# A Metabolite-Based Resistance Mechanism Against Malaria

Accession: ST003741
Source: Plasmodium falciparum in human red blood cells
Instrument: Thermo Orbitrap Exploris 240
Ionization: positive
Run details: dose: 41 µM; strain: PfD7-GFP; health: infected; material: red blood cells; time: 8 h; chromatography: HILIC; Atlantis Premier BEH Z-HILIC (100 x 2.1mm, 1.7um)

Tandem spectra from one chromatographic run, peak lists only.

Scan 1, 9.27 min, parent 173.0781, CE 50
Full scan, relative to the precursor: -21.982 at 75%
peakList <- data.frame(mz = c(173.0757, 44.4584, 48.4387, 123.1535),
  height = c(100.00, 92.43, 88.33, 85.60))

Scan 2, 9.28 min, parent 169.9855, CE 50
peakList <- data.frame(mz = c(40.2505, 59.7730, 114.9701, 52.3735),
  height = c(100.00, 81.05, 74.51, 73.05))

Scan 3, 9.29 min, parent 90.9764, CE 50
peakList <- data.frame(mz = c(47.3967, 84.5374, 76.4979, 82.0764),
  height = c(100.00, 98.24, 85.94, 80.81))

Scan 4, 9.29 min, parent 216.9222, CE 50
peakList <- data.frame(mz = c(70.0652, 80.9479, 191.8357, 134.0245),
  height = c(100.00, 59.42, 23.35, 22.27))

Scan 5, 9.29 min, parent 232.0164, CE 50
peakList <- data.frame(mz = c(52.9974, 58.1459, 114.0051, 105.2571, 191.4061),
  height = c(100.00, 99.02, 97.71, 86.13, 84.13))

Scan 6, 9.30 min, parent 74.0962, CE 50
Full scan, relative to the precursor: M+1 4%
peakList <- data.frame(mz = c(74.0963, 46.0650),
  height = c(100.00, 10.46))

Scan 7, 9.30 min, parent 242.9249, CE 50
peakList <- data.frame(mz = c(57.0661, 59.4434, 122.3037, 191.9801, 94.8682, 116.2203, 72.5364, 208.7229, 167.4302),
  height = c(100.00, 93.99, 88.92, 87.30, 87.26, 86.18, 82.76, 82.28, 79.35))

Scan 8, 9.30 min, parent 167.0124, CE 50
peakList <- data.frame(mz = c(84.9596, 73.9389, 102.0897),
  height = c(100.00, 41.85, 38.85))

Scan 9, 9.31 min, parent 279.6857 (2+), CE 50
peakList <- data.frame(mz = c(279.6857, 206.1511, 120.0813, 84.0809, 183.1494, 70.0650, 60.0807, 306.2165, 524.2282, 428.8475),
  height = c(100.00, 64.01, 26.22, 23.38, 20.67, 14.75, 13.96, 13.02, 10.14, 9.51))

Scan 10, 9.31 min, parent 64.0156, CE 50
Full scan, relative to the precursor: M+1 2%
peakList <- data.frame(mz = c(53.0085),
  height = c(100.00))

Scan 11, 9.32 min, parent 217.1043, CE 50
peakList <- data.frame(mz = c(80.9481, 70.0652, 217.1042, 103.9953),
  height = c(100.00, 68.26, 51.81, 23.01))

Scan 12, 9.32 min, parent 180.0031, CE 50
peakList <- data.frame(mz = c(112.4829, 150.3558, 49.2197, 104.9271),
  height = c(100.00, 96.97, 95.17, 88.04))

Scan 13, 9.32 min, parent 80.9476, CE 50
peakList <- data.frame(mz = c(80.9479, 44.8134),
  height = c(100.00, 62.60))

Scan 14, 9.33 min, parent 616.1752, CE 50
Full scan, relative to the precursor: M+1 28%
peakList <- data.frame(mz = c(616.1734, 557.1640, 498.1450, 497.1425, 483.1248, 428.6586, 250.2019, 235.1062, 102.9230),
  height = c(100.00, 90.14, 68.12, 49.90, 20.86, 14.87, 13.28, 13.05, 12.10))

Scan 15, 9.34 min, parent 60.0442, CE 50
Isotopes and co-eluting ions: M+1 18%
peakList <- data.frame(mz = c(60.0443, 43.0178, 42.0338),
  height = c(100.00, 37.11, 2.42))

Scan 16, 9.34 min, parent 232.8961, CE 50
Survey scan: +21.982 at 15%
peakList <- data.frame(mz = c(96.9218, 112.3438, 219.1064, 60.6625, 69.2906),
  height = c(100.00, 85.69, 83.35, 79.79, 77.98))

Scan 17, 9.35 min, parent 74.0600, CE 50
peakList <- data.frame(mz = c(46.0650, 74.0602),
  height = c(100.00, 6.42))

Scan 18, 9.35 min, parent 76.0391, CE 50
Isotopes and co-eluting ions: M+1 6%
peakList <- data.frame(mz = c(71.8708),
  height = c(100.00))

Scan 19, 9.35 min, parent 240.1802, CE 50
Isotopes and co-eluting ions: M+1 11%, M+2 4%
peakList <- data.frame(mz = c(57.1622, 63.6311, 172.7484, 64.4220),
  height = c(100.00, 97.56, 95.65, 93.31))

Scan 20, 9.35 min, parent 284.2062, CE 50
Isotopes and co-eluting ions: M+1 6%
peakList <- data.frame(mz = c(93.8446, 108.6972, 203.3732, 73.2444),
  height = c(100.00, 91.46, 88.57, 86.87))

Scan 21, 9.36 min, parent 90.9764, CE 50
peakList <- data.frame(mz = c(68.8822, 45.1543),
  height = c(100.00, 90.97))

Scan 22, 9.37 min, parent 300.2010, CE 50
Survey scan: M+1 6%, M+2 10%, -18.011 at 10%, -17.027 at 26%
peakList <- data.frame(mz = c(85.7127, 94.7792, 70.6714, 160.2337),
  height = c(100.00, 84.67, 83.64, 79.98))

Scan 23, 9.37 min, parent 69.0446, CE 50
peakList <- data.frame(mz = c(69.0446, 44.1098, 49.1612),
  height = c(100.00, 15.00, 11.69))

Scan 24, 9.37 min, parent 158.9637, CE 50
peakList <- data.frame(mz = c(72.0808, 53.8321, 90.9766, 85.4023),
  height = c(100.00, 69.78, 66.50, 63.77))

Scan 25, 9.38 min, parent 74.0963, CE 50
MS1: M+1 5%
peakList <- data.frame(mz = c(74.0963, 46.0650),
  height = c(100.00, 10.69))

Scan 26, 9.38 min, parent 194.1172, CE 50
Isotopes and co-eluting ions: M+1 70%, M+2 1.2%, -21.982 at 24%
peakList <- data.frame(mz = c(135.0440, 194.1178, 107.0493, 58.0651, 146.1714),
  height = c(100.00, 44.78, 23.82, 23.60, 9.65))

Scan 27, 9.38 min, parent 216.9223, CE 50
peakList <- data.frame(mz = c(80.9480, 155.1947, 102.9070),
  height = c(100.00, 26.29, 26.20))

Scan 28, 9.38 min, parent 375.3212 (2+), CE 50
peakList <- data.frame(mz = c(95.1673, 168.4278, 615.2800, 106.1923),
  height = c(100.00, 71.97, 67.58, 64.11))

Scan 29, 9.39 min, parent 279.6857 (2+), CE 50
peakList <- data.frame(mz = c(279.6862, 206.1519, 84.0807, 120.0807, 183.1490, 70.0652, 306.2180, 98.0787, 67.0544, 138.0927),
  height = c(100.00, 38.82, 27.61, 25.20, 19.37, 18.66, 15.05, 9.06, 6.71, 6.59))

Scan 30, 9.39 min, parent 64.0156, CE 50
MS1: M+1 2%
peakList <- data.frame(mz = c(53.0747, 55.6146),
  height = c(100.00, 98.88))

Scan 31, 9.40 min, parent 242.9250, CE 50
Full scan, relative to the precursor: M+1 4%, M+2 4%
peakList <- data.frame(mz = c(52.8013, 106.9532, 209.4262, 65.3238, 60.3850),
  height = c(100.00, 95.36, 95.12, 89.26, 87.50))

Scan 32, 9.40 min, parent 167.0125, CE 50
peakList <- data.frame(mz = c(84.9596, 55.6998, 40.6310, 136.7492, 63.5562, 48.0117, 45.4095, 105.8272),
  height = c(100.00, 45.75, 40.45, 36.97, 36.89, 36.34, 36.22, 35.84))

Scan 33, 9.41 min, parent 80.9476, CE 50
peakList <- data.frame(mz = c(80.9477, 40.4867, 67.1001, 54.0261),
  height = c(100.00, 70.90, 63.18, 61.91))

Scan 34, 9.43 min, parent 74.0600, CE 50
peakList <- data.frame(mz = c(46.0651, 74.0600),
  height = c(100.00, 7.32))

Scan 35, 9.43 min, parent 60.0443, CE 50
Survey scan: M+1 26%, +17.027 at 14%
peakList <- data.frame(mz = c(60.0443, 43.0178, 42.0338, 46.7057),
  height = c(100.00, 34.01, 2.92, 1.01))

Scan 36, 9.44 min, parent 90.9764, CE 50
peakList <- data.frame(mz = c(48.4009, 80.5356, 67.1015),
  height = c(100.00, 85.69, 85.21))

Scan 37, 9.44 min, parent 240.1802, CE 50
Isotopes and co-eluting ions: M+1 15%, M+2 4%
peakList <- data.frame(mz = c(58.3420, 132.0708, 124.2982, 64.1947, 88.2365),
  height = c(100.00, 82.32, 80.42, 77.73, 73.05))

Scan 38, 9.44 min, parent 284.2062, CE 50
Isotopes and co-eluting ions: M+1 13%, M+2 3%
peakList <- data.frame(mz = c(114.6363, 51.6326, 80.8540, 122.4857, 65.3854),
  height = c(100.00, 98.24, 92.48, 86.96, 85.45))

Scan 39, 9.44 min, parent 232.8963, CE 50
peakList <- data.frame(mz = c(50.0511, 190.0489, 96.9220, 83.5226, 128.7937, 117.5735),
  height = c(100.00, 93.16, 92.82, 92.58, 90.62, 87.99))

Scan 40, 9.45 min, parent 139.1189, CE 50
peakList <- data.frame(mz = c(139.1228, 92.1104, 111.0917, 70.0652, 97.0762, 98.0961, 121.0398),
  height = c(100.00, 15.14, 14.12, 9.20, 6.25, 6.23, 5.04))

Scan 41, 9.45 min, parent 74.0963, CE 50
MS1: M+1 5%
peakList <- data.frame(mz = c(74.0964, 46.0651),
  height = c(100.00, 10.33))

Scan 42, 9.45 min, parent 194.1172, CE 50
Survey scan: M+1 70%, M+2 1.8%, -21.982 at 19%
peakList <- data.frame(mz = c(135.0440, 194.1173, 58.0652, 107.0492),
  height = c(100.00, 65.97, 26.98, 23.32))

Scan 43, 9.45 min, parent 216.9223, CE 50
peakList <- data.frame(mz = c(80.9479, 95.0972, 56.1674, 70.1857, 57.5391, 115.7466),
  height = c(100.00, 33.84, 32.81, 29.20, 29.15, 27.66))

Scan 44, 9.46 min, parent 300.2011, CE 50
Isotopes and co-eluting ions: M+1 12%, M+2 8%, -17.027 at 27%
peakList <- data.frame(mz = c(64.3603, 194.9298, 92.5367, 240.2110, 76.3367, 95.1086, 54.5036),
  height = c(100.00, 94.19, 87.11, 86.28, 86.23, 80.32, 76.86))

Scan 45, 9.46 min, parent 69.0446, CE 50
peakList <- data.frame(mz = c(69.0446, 50.4292, 64.9729, 48.7284),
  height = c(100.00, 11.34, 10.60, 9.05))

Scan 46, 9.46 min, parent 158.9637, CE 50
peakList <- data.frame(mz = c(72.0807, 84.0600, 117.5120, 52.8172),
  height = c(100.00, 49.29, 43.80, 41.63))

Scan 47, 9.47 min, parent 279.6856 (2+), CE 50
peakList <- data.frame(mz = c(279.6861, 206.1517, 183.1489, 84.0806, 120.0808, 70.0650, 306.2174, 240.1705, 67.0544, 60.0807),
  height = c(100.00, 38.53, 25.29, 23.30, 21.58, 17.49, 16.28, 8.49, 6.15, 6.10))

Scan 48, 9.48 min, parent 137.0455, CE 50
peakList <- data.frame(mz = c(137.0454, 48.1860),
  height = c(100.00, 12.13))

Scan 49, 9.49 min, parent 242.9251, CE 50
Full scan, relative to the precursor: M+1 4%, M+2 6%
peakList <- data.frame(mz = c(69.3002, 74.5554, 50.3747, 68.9800, 83.8624),
  height = c(100.00, 90.38, 86.82, 84.33, 81.69))

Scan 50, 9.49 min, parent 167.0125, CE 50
peakList <- data.frame(mz = c(84.9599, 143.0965, 42.0933, 87.3537, 70.3109, 57.3973),
  height = c(100.00, 46.16, 44.36, 43.81, 39.13, 38.65))

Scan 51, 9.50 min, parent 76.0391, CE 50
peakList <- data.frame(mz = c(76.0394, 46.4192),
  height = c(100.00, 57.13))

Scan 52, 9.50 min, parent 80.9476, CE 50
peakList <- data.frame(mz = c(68.8989, 49.9904, 52.9734, 78.9179, 44.0058, 73.8959, 52.0757, 53.9927, 40.9938, 40.9113),
  height = c(100.00, 88.04, 81.35, 81.35, 80.22, 78.56, 77.78, 76.07, 66.31, 55.52))

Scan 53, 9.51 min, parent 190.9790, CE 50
peakList <- data.frame(mz = c(63.1741, 182.8705, 94.5835, 46.2629, 85.7185, 52.6741, 67.2296),
  height = c(100.00, 98.73, 96.39, 90.87, 89.45, 87.26, 86.77))

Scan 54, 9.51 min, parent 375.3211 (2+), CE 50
peakList <- data.frame(mz = c(127.7544, 740.8904, 169.1443, 274.2243),
  height = c(100.00, 99.46, 85.55, 79.98))

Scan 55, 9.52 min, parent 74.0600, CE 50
peakList <- data.frame(mz = c(46.0650, 74.0603),
  height = c(100.00, 6.07))

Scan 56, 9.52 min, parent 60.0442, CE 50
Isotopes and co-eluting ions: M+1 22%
peakList <- data.frame(mz = c(60.0443, 43.0178, 42.0337, 54.8846, 42.0466),
  height = c(100.00, 38.72, 2.20, 1.13, 1.13))

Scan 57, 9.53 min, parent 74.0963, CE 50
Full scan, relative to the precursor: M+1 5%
peakList <- data.frame(mz = c(74.0964, 46.0650),
  height = c(100.00, 10.58))

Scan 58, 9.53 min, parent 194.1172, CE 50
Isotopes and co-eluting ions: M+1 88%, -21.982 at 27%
peakList <- data.frame(mz = c(135.0442, 194.1170, 58.0651, 107.0490, 128.0248),
  height = c(100.00, 51.71, 36.79, 20.46, 10.06))

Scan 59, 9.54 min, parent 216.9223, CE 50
peakList <- data.frame(mz = c(80.9477, 110.7667, 138.2434, 59.7535, 124.7541),
  height = c(100.00, 78.25, 72.20, 71.99, 68.86))

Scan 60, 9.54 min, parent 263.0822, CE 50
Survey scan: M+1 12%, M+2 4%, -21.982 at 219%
peakList <- data.frame(mz = c(263.0847, 53.9244, 117.9879, 126.8594),
  height = c(100.00, 28.59, 27.78, 25.42))

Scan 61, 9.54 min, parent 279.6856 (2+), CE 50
peakList <- data.frame(mz = c(279.6860, 206.1515, 84.0807, 120.0805, 183.1496, 70.0651, 306.2170, 128.1074, 60.0808, 195.1492),
  height = c(100.00, 49.90, 28.37, 24.39, 18.68, 15.87, 13.98, 8.72, 7.68, 5.85))

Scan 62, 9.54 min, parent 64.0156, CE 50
peakList <- data.frame(mz = c(55.4171, 51.2091),
  height = c(100.00, 87.99))

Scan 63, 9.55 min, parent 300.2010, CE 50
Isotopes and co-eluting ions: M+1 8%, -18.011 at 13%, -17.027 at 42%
peakList <- data.frame(mz = c(65.5107, 274.2081, 106.3186, 82.7743),
  height = c(100.00, 98.39, 97.07, 81.49))

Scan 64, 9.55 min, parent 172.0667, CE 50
peakList <- data.frame(mz = c(77.0273, 67.0542, 60.0567, 126.1014, 150.8740, 52.9144, 48.9604),
  height = c(100.00, 85.06, 68.12, 63.28, 57.18, 52.64, 51.22))

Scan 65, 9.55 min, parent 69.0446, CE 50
peakList <- data.frame(mz = c(69.0447, 57.2810),
  height = c(100.00, 14.14))

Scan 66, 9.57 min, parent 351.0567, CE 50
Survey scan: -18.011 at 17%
peakList <- data.frame(mz = c(283.0696, 73.6939, 185.4432, 74.6935),
  height = c(100.00, 17.48, 16.60, 16.43))

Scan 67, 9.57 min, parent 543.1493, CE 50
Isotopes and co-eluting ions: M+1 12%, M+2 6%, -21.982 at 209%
peakList <- data.frame(mz = c(283.0693, 283.1055, 261.0894),
  height = c(100.00, 7.39, 5.19))

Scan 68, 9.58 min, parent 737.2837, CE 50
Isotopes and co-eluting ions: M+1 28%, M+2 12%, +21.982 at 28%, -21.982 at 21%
peakList <- data.frame(mz = c(261.0877, 157.1334),
  height = c(100.00, 3.83))

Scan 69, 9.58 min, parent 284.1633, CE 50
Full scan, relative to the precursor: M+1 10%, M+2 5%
peakList <- data.frame(mz = c(240.1092, 241.1025, 68.0150, 195.9712, 67.9876),
  height = c(100.00, 71.53, 16.03, 15.15, 14.78))

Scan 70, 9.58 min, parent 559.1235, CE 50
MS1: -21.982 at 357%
peakList <- data.frame(mz = c(299.0440, 133.1717, 292.9028, 96.1344),
  height = c(100.00, 29.00, 28.86, 27.44))

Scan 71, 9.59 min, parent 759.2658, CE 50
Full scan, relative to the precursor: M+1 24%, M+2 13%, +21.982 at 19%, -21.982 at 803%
peakList <- data.frame(mz = c(283.0695, 261.0876),
  height = c(100.00, 8.65))

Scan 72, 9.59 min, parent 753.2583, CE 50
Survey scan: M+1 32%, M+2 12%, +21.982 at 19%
peakList <- data.frame(mz = c(277.0603, 515.1525, 295.0625, 318.0811),
  height = c(100.00, 18.31, 3.92, 3.41))

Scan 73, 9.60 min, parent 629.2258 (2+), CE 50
peakList <- data.frame(mz = c(283.0696, 261.0882, 179.6650, 481.9909, 289.4140),
  height = c(100.00, 98.63, 21.86, 21.68, 21.22))

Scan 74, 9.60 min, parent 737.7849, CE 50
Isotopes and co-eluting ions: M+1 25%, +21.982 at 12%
peakList <- data.frame(mz = c(261.0878, 262.0907, 157.1335),
  height = c(100.00, 5.77, 4.14))

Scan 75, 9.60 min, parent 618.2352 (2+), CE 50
peakList <- data.frame(mz = c(261.0883, 144.5807, 1211.6246, 287.2911, 291.9370, 306.8855, 1158.6003, 749.7894),
  height = c(100.00, 25.24, 23.16, 23.00, 22.44, 21.35, 20.92, 19.89))

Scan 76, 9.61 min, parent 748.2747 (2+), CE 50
peakList <- data.frame(mz = c(283.0701, 261.0874, 545.9377, 998.0809, 163.5702, 493.7208, 212.9807, 292.4644, 190.8068),
  height = c(100.00, 82.08, 10.70, 9.35, 9.00, 8.74, 8.39, 8.31, 8.19))

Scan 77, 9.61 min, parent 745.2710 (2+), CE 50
peakList <- data.frame(mz = c(261.0877, 277.0623, 507.1732, 228.4253, 161.1114, 1477.9393, 313.9570, 196.9825, 205.3221),
  height = c(100.00, 44.19, 21.15, 20.34, 17.32, 16.52, 16.03, 13.66, 13.60))

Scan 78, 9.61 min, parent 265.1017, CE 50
peakList <- data.frame(mz = c(247.0922, 114.0716, 118.3384, 60.5915, 84.3598, 50.6463, 120.4041, 193.8616, 56.4900),
  height = c(100.00, 14.82, 8.78, 8.11, 7.83, 7.14, 7.06, 6.99, 6.54))

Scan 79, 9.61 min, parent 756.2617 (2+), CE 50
peakList <- data.frame(mz = c(283.0697, 279.0566, 277.0600, 689.1034, 753.4273, 399.4878, 870.4271, 300.8849, 215.8067),
  height = c(100.00, 87.50, 85.50, 62.45, 53.61, 46.41, 44.60, 43.09, 42.60))

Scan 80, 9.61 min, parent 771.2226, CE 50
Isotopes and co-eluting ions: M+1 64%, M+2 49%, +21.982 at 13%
peakList <- data.frame(mz = c(295.0253, 533.1237, 293.0101, 336.0526, 264.9785),
  height = c(100.00, 18.90, 5.94, 5.22, 3.98))

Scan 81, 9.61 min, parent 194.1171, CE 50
peakList <- data.frame(mz = c(135.0443, 194.1187, 69.0803, 135.9334, 50.0481),
  height = c(100.00, 70.61, 33.45, 30.03, 25.93))

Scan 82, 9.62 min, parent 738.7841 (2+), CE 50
peakList <- data.frame(mz = c(261.0878, 262.0908, 263.0843, 157.1333),
  height = c(100.00, 36.35, 12.06, 3.29))

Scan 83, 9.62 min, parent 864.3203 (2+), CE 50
peakList <- data.frame(mz = c(261.0877, 277.0603, 499.1898, 938.5932, 656.3243, 258.5222, 184.1917, 1239.0684, 153.2342, 609.9319),
  height = c(100.00, 55.42, 13.26, 9.27, 8.42, 8.30, 8.28, 7.80, 7.62, 7.34))

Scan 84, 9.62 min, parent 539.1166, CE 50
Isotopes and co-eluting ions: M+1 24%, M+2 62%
peakList <- data.frame(mz = c(301.0190, 299.0053, 539.1219, 128.0945, 270.9729, 275.2451, 328.3180),
  height = c(100.00, 11.54, 11.41, 9.01, 8.58, 4.46, 4.17))

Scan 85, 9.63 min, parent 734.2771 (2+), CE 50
peakList <- data.frame(mz = c(239.1064, 515.1500, 277.0528, 343.1208, 378.7796),
  height = c(100.00, 63.09, 40.45, 7.19, 7.01))

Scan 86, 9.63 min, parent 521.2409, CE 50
peakList <- data.frame(mz = c(283.0694, 261.0905, 160.1870, 56.9851),
  height = c(100.00, 8.65, 6.24, 6.03))

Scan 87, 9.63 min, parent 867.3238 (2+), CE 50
peakList <- data.frame(mz = c(283.0704, 261.0870, 1379.1859, 984.8124, 687.7730, 276.8709, 333.2439),
  height = c(100.00, 54.25, 53.47, 50.83, 50.78, 42.46, 42.43))

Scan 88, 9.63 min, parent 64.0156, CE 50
peakList <- data.frame(mz = c(48.2266, 61.2627),
  height = c(100.00, 97.31))

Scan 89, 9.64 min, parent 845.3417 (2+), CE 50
peakList <- data.frame(mz = c(239.1055, 261.0885, 499.1815, 506.7661, 731.1347, 518.6255),
  height = c(100.00, 71.00, 22.17, 11.39, 11.13, 9.75))

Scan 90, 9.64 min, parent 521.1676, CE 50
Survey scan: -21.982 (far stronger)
peakList <- data.frame(mz = c(283.0703, 251.2909, 174.8300, 364.7306, 55.9809),
  height = c(100.00, 12.18, 10.93, 10.80, 9.84))

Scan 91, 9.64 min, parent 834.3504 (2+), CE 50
peakList <- data.frame(mz = c(239.1057, 240.1083, 264.0859, 372.9198),
  height = c(100.00, 9.46, 4.71, 3.88))

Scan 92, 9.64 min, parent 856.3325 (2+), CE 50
peakList <- data.frame(mz = c(261.0879, 1197.6267, 1480.5198, 239.1066, 694.6675, 343.1098, 154.5064, 174.6478),
  height = c(100.00, 21.11, 20.06, 17.24, 17.09, 16.69, 16.63, 15.84))

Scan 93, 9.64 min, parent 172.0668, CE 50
peakList <- data.frame(mz = c(77.0274, 60.0565, 71.9544, 60.8081, 73.3578, 81.7675, 60.3164, 41.1913, 134.5897),
  height = c(100.00, 36.08, 27.73, 26.83, 25.68, 25.15, 25.02, 23.77, 23.25))

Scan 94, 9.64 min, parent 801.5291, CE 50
peakList <- data.frame(mz = c(228.4354, 112.4629, 158.2969, 187.9239, 209.4036, 362.1961, 126.7327, 548.6040, 368.6087),
  height = c(100.00, 68.85, 60.01, 59.72, 59.57, 59.13, 58.35, 54.15, 53.66))

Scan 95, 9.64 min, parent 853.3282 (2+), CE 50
peakList <- data.frame(mz = c(239.1061, 277.0607, 515.1520, 199.9332, 153.9210, 296.9080, 265.4839),
  height = c(100.00, 59.57, 18.96, 6.21, 5.97, 5.54, 5.47))

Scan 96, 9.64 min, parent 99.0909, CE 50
peakList <- data.frame(mz = c(99.0916, 53.6988, 87.1338, 43.7075, 79.4886, 45.2641, 42.7535),
  height = c(100.00, 87.11, 84.18, 77.93, 76.66, 75.78, 70.90))

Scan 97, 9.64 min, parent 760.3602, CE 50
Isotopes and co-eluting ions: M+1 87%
peakList <- data.frame(mz = c(283.0689, 239.1067, 284.0735, 741.3151, 478.9539, 368.8570, 181.0376, 298.3074, 672.9518, 562.5436),
  height = c(100.00, 74.37, 47.27, 23.60, 23.39, 22.39, 22.19, 20.78, 20.72, 20.29))

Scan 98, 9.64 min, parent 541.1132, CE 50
peakList <- data.frame(mz = c(303.0158, 541.1156, 128.0944, 272.9713, 159.1844),
  height = c(100.00, 21.62, 14.89, 8.59, 8.00))

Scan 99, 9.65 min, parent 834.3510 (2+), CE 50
peakList <- data.frame(mz = c(239.1060, 240.1083, 239.1366, 241.1042, 361.9298, 209.6183),
  height = c(100.00, 12.49, 4.60, 4.47, 4.14, 3.54))

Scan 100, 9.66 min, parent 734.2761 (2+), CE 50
peakList <- data.frame(mz = c(239.1058, 277.0519, 515.1520, 278.0562, 240.1105, 228.4218, 517.1523, 375.9081, 681.1170, 828.3629),
  height = c(100.00, 60.21, 53.17, 16.09, 15.87, 13.68, 13.46, 11.41, 11.10, 10.60))
